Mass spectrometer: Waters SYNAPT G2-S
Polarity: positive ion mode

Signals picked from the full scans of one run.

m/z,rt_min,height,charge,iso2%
207.1853,0.92,4.8e2,-,-
759.5725,0.92,4.7e2,-,-
711.2092,0.92,4.0e2,-,-
290.2066,0.92,3.9e2,-,-
846.7080,1.01,9.8e2,-,-
522.5957,1.01,8.7e2,-,-
668.6233,1.01,8.0e2,1,-
523.4687,1.01,6.4e2,-,-
322.1334,1.01,6.3e2,-,-
600.4693,1.01,5.2e2,-,-
689.1927,1.06,5.8e2,-,-
802.6325,1.06,5.4e2,-,-
829.6723,1.12,1.3e3,-,-
794.7237,1.12,3.7e2,-,-
133.1016,1.35,8.2e3,-,-
159.1174,1.35,7.5e3,-,-
109.1017,1.35,6.1e3,-,-
133.0649,1.35,3.8e3,-,-
445.2912,1.41,6.6e3,-,-
133.0867,1.50,6.2e3,-,-
177.1122,1.50,5.0e3,-,-
309.2206,1.50,4.6e3,-,-
459.2809,1.50,3.3e3,-,-
649.4297,1.56,5.8e3,-,-
347.1836,1.56,3.2e3,-,-
297.1013,1.85,6.9e3,-,-
476.2441,1.91,4.3e3,-,-
202.1803,2.00,5.0e3,-,-
512.3344,2.00,3.6e3,-,-
317.2255,2.00,3.4e3,-,-
145.1015,2.00,2.7e3,-,-
175.1484,2.00,2.4e3,-,-
309.2568,2.06,4.9e3,-,-
208.0639,2.06,4.6e3,-,-
161.1329,2.06,4.0e3,-,-
173.1328,2.06,2.5e3,-,-
554.3104,2.06,2.4e3,-,-
118.0867,2.06,2.1e3,-,-
153.1026,2.06,2.1e3,-,-
575.2243,2.06,1.9e3,-,-
106.0292,2.12,2.7e3,-,-
599.3023,2.12,1.9e3,-,-
321.1306,2.20,5.7e3,-,-
277.1047,2.20,2.9e3,-,-
119.0610,2.20,2.6e3,-,-
721.5047,2.26,8.6e3,1,-
122.0243,2.26,6.3e3,-,-
476.3050,2.26,5.0e3,-,-
693.1600,2.26,3.9e3,-,-
371.2273,2.26,3.8e3,-,-
664.4552,2.26,3.5e3,-,-
432.2791,2.26,2.9e3,-,-
751.1192,2.26,2.4e3,-,-
747.5293,2.26,1.9e3,-,-
217.1046,2.26,1.6e3,-,-
842.5057,2.35,6.6e3,1,-
798.5457,2.35,5.6e3,-,-
232.0829,2.35,4.2e3,-,-
701.4013,2.35,4.1e3,-,-
389.1728,2.35,4.1e3,-,-
677.1868,2.35,3.2e3,-,-
547.3317,2.35,2.3e3,-,-
499.2345,2.35,2.2e3,-,-
154.0501,2.35,2.0e3,-,-
437.2343,2.35,2.0e3,-,-
635.4133,2.35,1.4e3,-,-
753.1161,2.35,1.3e3,-,-
612.1818,2.41,4.8e3,-,-
430.2425,2.41,4.1e3,-,-
666.1408,2.41,3.6e3,-,-
453.1677,2.41,3.4e3,-,-
637.3091,2.41,3.0e3,-,-
316.2117,2.41,2.5e3,-,-
288.2894,2.41,2.5e3,-,-
634.1942,2.41,2.3e3,-,-
708.1270,2.41,2.3e3,-,-
724.0990,2.41,2.3e3,-,-
288.2164,2.41,1.6e3,-,-
523.3007,2.41,1.5e3,-,-
167.1185,2.41,1.3e3,-,-
828.5070,2.49,6.5e3,-,-
824.5460,2.49,5.9e3,-,-
650.1668,2.49,4.2e3,-,-
485.3569,2.49,2.7e3,-,-
284.1138,2.49,2.6e3,-,-
652.1656,2.49,2.4e3,-,-
726.0991,2.49,2.3e3,-,-
811.5130,2.49,2.2e3,-,-
779.1491,2.49,2.1e3,-,-
723.4618,2.49,2.0e3,-,-
444.3826,2.49,1.9e3,-,-
445.2911,2.49,1.9e3,-,-
710.1249,2.49,1.8e3,-,-
743.4330,2.49,1.8e3,-,-
258.2790,2.49,1.7e3,-,-
670.3325,2.49,1.5e3,-,-
678.4719,2.49,1.4e3,-,-
221.1381,2.49,1.3e3,-,-
122.0718,2.55,4.6e3,-,-
181.1081,2.55,2.6e3,-,-
702.2993,2.55,1.8e3,-,-
768.4909,2.55,1.8e3,-,-
776.5739,2.55,1.7e3,-,-
483.2197,2.61,4.3e3,-,-
439.1934,2.61,4.1e3,-,-
681.4922,2.61,2.9e3,-,-
646.3335,2.61,2.3e3,-,-
705.1310,2.61,2.2e3,1,67
489.3156,2.61,2.2e3,-,-
446.3974,2.61,2.0e3,-,-
405.1603,2.61,2.0e3,-,-
813.6152,2.61,1.6e3,-,-
356.0704,2.61,1.5e3,-,-
426.3571,2.70,8.8e3,1,-
139.0982,2.70,8.0e3,-,-
428.3723,2.70,5.7e3,-,-
211.1188,2.70,4.5e3,-,-
527.2445,2.70,3.0e3,-,-
791.5552,2.70,2.8e3,2,-
813.5651,2.70,2.8e3,-,-
534.2283,2.70,2.1e3,-,-
357.1580,2.70,1.9e3,-,-
603.3643,2.70,1.8e3,-,-
780.1472,2.70,1.7e3,-,-
666.1325,2.70,1.6e3,-,-
185.0947,2.70,1.5e3,-,-
466.2647,2.76,5.1e3,-,-
522.2800,2.76,2.9e3,-,-
571.2714,2.76,2.7e3,-,-
688.1997,2.76,1.5e3,-,-
296.2943,2.76,1.5e3,-,-
518.2592,2.76,1.5e3,-,-
725.5159,2.76,1.4e3,2,-
413.2655,2.84,7.1e3,1,-
502.2580,2.84,7.0e3,1,-
400.3411,2.84,4.6e3,-,-
642.3599,2.84,4.3e3,1,-
199.1480,2.84,4.2e3,-,-
420.2191,2.84,4.1e3,-,-
395.2549,2.84,3.9e3,-,-
213.1638,2.84,3.8e3,-,-
577.3648,2.84,3.7e3,-,-
293.2257,2.84,3.7e3,-,-
211.1476,2.84,3.7e3,-,-
225.1635,2.84,3.6e3,-,-
157.1013,2.84,3.2e3,-,-
143.0837,2.84,3.0e3,-,-
141.0703,2.84,3.0e3,-,-
703.5726,2.84,3.0e3,-,-
185.1326,2.84,2.8e3,-,-
463.3030,2.84,2.8e3,-,-
826.5347,2.84,2.7e3,-,-
229.1576,2.84,2.7e3,-,-
818.5720,2.84,2.6e3,-,-
762.5966,2.84,2.3e3,-,-
485.2524,2.84,1.9e3,-,-
243.1739,2.84,1.8e3,-,-
295.2413,2.84,1.6e3,-,-
253.1949,2.84,1.6e3,-,-
228.1467,2.84,1.5e3,-,-
209.1725,2.84,1.5e3,-,-
239.1789,2.84,1.5e3,-,-
195.1159,2.84,1.4e3,-,-
115.0547,2.84,1.2e3,-,-
462.3559,2.90,7.6e3,-,-
847.5382,2.90,6.6e3,1,-
792.5506,2.90,5.8e3,-,-
770.5697,2.90,4.2e3,-,-
352.1569,2.90,3.9e3,-,-
621.3931,2.90,3.8e3,-,-
411.2288,2.90,3.7e3,-,-
354.1734,2.90,3.6e3,-,-
152.0618,2.90,3.5e3,-,-
295.2049,2.90,3.4e3,-,-
820.5828,2.90,3.2e3,-,-
803.5367,2.90,2.8e3,-,-
790.5273,2.90,2.5e3,-,-
237.1633,2.90,2.4e3,-,-
785.4487,2.90,2.4e3,-,-
368.1888,2.90,2.4e3,-,-
241.1950,2.90,2.4e3,-,-
178.0768,2.90,2.2e3,-,-
772.5830,2.90,1.8e3,-,-
181.1013,2.90,1.7e3,-,-
796.5809,2.90,1.7e3,-,-
462.2343,2.90,1.6e3,-,-
613.3155,2.90,1.6e3,-,-
131.0859,2.90,1.3e3,-,-
612.3024,2.99,6.9e3,-,-
765.5233,2.99,5.7e3,-,-
790.5355,2.99,4.8e3,-,-
197.1304,2.99,4.2e3,-,-
516.2993,2.99,3.7e3,-,-
799.5285,2.99,3.5e3,-,-
802.4766,2.99,3.2e3,-,-
842.5186,2.99,3.1e3,-,-
770.5024,2.99,3.0e3,-,-
824.5594,2.99,2.9e3,1,-
686.3396,2.99,2.8e3,-,-
670.3683,2.99,2.5e3,-,-
799.5572,2.99,2.3e3,-,-
125.0713,3.05,6.4e3,-,-
193.1080,3.05,5.0e3,-,-
169.1340,3.05,3.6e3,-,-
165.1024,3.05,3.2e3,-,-
540.2528,3.05,3.0e3,-,-
596.3354,3.05,2.2e3,-,-
737.4524,3.05,2.2e3,-,-
514.3083,3.05,2.1e3,-,-
806.5062,3.05,1.5e3,-,-
640.3449,3.11,1.5e3,-,-
241.2355,3.11,1.5e3,-,-
486.3128,3.11,1.2e3,-,-
538.1627,3.11,1.1e3,-,-
191.0683,3.11,1.1e3,-,-
181.1694,3.11,1.1e3,-,-
263.0962,3.19,3.8e3,-,-
693.1644,3.19,3.0e3,-,-
794.1898,3.19,2.2e3,-,-
836.2342,3.19,2.0e3,-,-
617.3483,3.19,1.8e3,-,-
652.1649,3.19,1.7e3,-,-
531.3089,3.19,1.5e3,-,-
410.1866,3.19,1.1e3,-,-
183.1148,3.26,8.7e3,-,-
366.1716,3.26,2.7e3,-,-
530.3036,3.26,2.4e3,-,-
552.4006,3.34,8.3e3,1,-
564.3565,3.34,2.8e3,-,-
588.3408,3.34,2.0e3,-,-
327.2001,3.34,1.3e3,-,-
147.1172,3.34,1.1e3,-,-
538.3851,3.40,7.9e3,1,-
125.0003,3.40,4.1e3,-,-
740.4638,3.40,3.1e3,-,-
507.2460,3.40,2.9e3,-,-
531.2461,3.40,2.4e3,-,-
586.2946,3.40,2.0e3,-,-
356.0691,3.40,1.2e3,-,-
515.3128,3.48,7.7e3,-,-
536.3687,3.48,2.3e3,-,-
314.1414,3.48,1.9e3,-,-
300.1259,3.48,1.6e3,-,-
497.1968,3.48,1.6e3,-,-
508.3383,3.55,8.3e3,1,-
574.2190,3.55,6.1e3,1,-
119.0356,3.55,4.6e3,-,-
524.3103,3.55,3.2e3,-,-
514.2807,3.55,3.2e3,-,-
442.3510,3.55,2.9e3,-,-
532.3312,3.55,2.6e3,-,-
161.1329,3.55,1.9e3,-,-
129.0693,3.55,1.3e3,-,-
325.2524,3.55,1.2e3,-,-
461.2547,3.61,4.8e3,-,-
476.3117,3.61,4.6e3,-,-
508.3732,3.61,4.0e3,-,-
558.2475,3.61,3.3e3,-,-
139.0509,3.61,3.0e3,-,-
440.3358,3.61,2.4e3,-,-
599.4374,3.61,2.3e3,-,-
258.1107,3.61,1.7e3,-,-
336.2403,3.61,1.5e3,-,-
496.3036,3.69,2.5e3,-,-
613.1818,3.69,2.1e3,-,-
546.3008,3.69,1.9e3,-,-
476.2457,3.69,1.8e3,-,-
415.0356,3.69,1.2e3,-,-
564.3094,3.75,8.2e3,-,-
191.0485,3.75,5.8e3,-,-
625.5159,3.75,3.8e3,-,-
779.1485,3.75,2.6e3,-,-
836.5384,3.75,1.9e3,-,-
135.0671,3.75,1.9e3,-,-
332.2423,3.75,1.5e3,-,-
538.1632,3.75,1.4e3,-,-
269.2257,3.75,1.4e3,-,-
627.5325,3.83,6.8e3,1,-
482.3591,3.83,6.2e3,1,-
385.2731,3.83,6.0e3,1,-
468.3073,3.83,5.5e3,1,-
548.2723,3.83,3.3e3,-,-
705.1297,3.83,2.2e3,-,-
706.1313,3.83,1.8e3,-,-
448.2492,3.83,1.6e3,-,-
195.1135,3.90,6.4e3,-,-
508.2821,3.90,5.8e3,-,-
213.1241,3.90,4.1e3,-,-
578.2002,3.90,3.4e3,-,-
808.5119,3.90,3.2e3,-,-
466.2562,3.90,2.9e3,-,-
761.5752,3.90,2.4e3,-,-
537.1644,3.90,1.9e3,-,-
668.1404,3.90,1.7e3,-,-
217.1041,3.90,1.3e3,-,-
356.0701,3.90,1.3e3,-,-
503.1061,3.90,1.1e3,-,-
524.2727,3.98,7.9e3,1,-
464.3120,3.98,7.2e3,-,-
599.5019,3.98,4.5e3,-,-
550.6273,3.98,3.2e3,1,-
608.2351,3.98,3.1e3,-,-
522.2858,3.98,2.6e3,-,-
486.5026,3.98,2.2e3,-,-
780.1503,3.98,1.8e3,-,-
500.2803,4.04,8.9e3,1,-
462.2983,4.04,7.5e3,-,-
558.2404,4.04,3.6e3,-,-
305.0141,4.04,3.2e3,-,-
650.2493,4.04,2.9e3,-,-
724.0996,4.04,2.7e3,-,-
460.2814,4.04,2.6e3,-,-
506.2634,4.04,2.5e3,-,-
584.2376,4.04,2.0e3,-,-
652.1614,4.04,1.9e3,-,-
562.2286,4.04,1.7e3,-,-
601.5145,4.04,1.3e3,-,-
784.5052,4.04,1.3e3,-,-
818.5062,4.10,8.0e3,1,-
828.5477,4.10,7.7e3,1,-
516.3037,4.10,7.0e3,-,-
499.2203,4.10,6.4e3,-,-
794.5079,4.10,6.4e3,-,-
476.2740,4.10,6.3e3,-,-
483.2469,4.10,5.3e3,-,-
503.2547,4.10,5.2e3,1,-
516.2469,4.10,4.9e3,-,-
547.2212,4.10,4.7e3,1,-
501.2358,4.10,4.6e3,-,-
842.5097,4.10,4.5e3,-,-
487.2778,4.10,4.1e3,-,-
538.2336,4.10,3.9e3,-,-
848.5534,4.10,3.5e3,-,-
507.2476,4.10,3.3e3,-,-
343.0447,4.10,3.0e3,-,-
308.1704,4.10,2.8e3,-,-
514.2294,4.10,2.7e3,-,-
609.2946,4.10,2.5e3,-,-
708.1263,4.10,2.4e3,-,-
267.0587,4.10,2.3e3,-,-
710.1228,4.10,2.1e3,-,-
609.3109,4.10,2.1e3,-,-
798.3132,4.10,2.0e3,-,-
177.0334,4.10,1.8e3,-,-
737.4513,4.10,1.5e3,-,-
834.5831,4.10,1.4e3,-,-
220.1327,4.10,1.4e3,-,-
466.2861,4.10,1.2e3,-,-
548.3095,4.19,5.9e3,1,-
546.2930,4.19,4.4e3,-,-
485.2600,4.19,3.9e3,-,-
523.2215,4.19,3.7e3,1,-
596.2069,4.19,3.4e3,-,-
320.9883,4.19,2.6e3,-,-
431.2764,4.19,2.5e3,-,-
531.2462,4.19,2.4e3,-,-
726.0970,4.19,2.2e3,-,-
634.1922,4.19,1.9e3,-,-
563.2207,4.25,8.2e3,1,-
588.3414,4.25,4.1e3,-,-
125.0714,4.25,4.0e3,-,-
590.3548,4.25,3.1e3,-,-
576.3418,4.25,2.7e3,-,-
452.2789,4.25,2.6e3,-,-
133.1000,4.25,1.7e3,-,-
688.1987,4.25,1.5e3,-,-
541.2817,4.25,1.4e3,-,-
462.2350,4.25,1.4e3,-,-
571.3543,4.33,6.9e3,-,-
413.2658,4.33,6.5e3,1,-
484.2483,4.33,5.0e3,-,-
649.3892,4.33,3.4e3,-,-
210.1359,4.33,3.2e3,-,-
572.3676,4.33,3.1e3,-,-
166.0732,4.33,2.8e3,-,-
411.2288,4.33,2.7e3,-,-
500.2230,4.33,2.5e3,-,-
613.3038,4.33,2.2e3,-,-
181.1001,4.33,2.0e3,-,-
496.3710,4.33,1.8e3,-,-
661.2662,4.33,1.6e3,-,-
115.0548,4.33,1.3e3,-,-
462.3561,4.39,6.5e3,-,-
420.2196,4.39,4.1e3,-,-
169.1003,4.39,3.7e3,-,-
165.0699,4.39,3.6e3,-,-
179.0853,4.39,3.2e3,-,-
227.1805,4.39,3.0e3,-,-
254.1177,4.39,2.5e3,-,-
527.3316,4.39,2.4e3,-,-
551.3331,4.39,2.0e3,-,-
178.0782,4.39,2.0e3,-,-
143.0851,4.39,1.9e3,-,-
277.1937,4.39,1.8e3,-,-
295.2411,4.39,1.7e3,-,-
241.1947,4.39,1.7e3,-,-
243.1739,4.39,1.6e3,-,-
620.2811,4.39,1.5e3,-,-
408.2194,4.39,1.3e3,-,-
539.2421,4.39,1.1e3,-,-
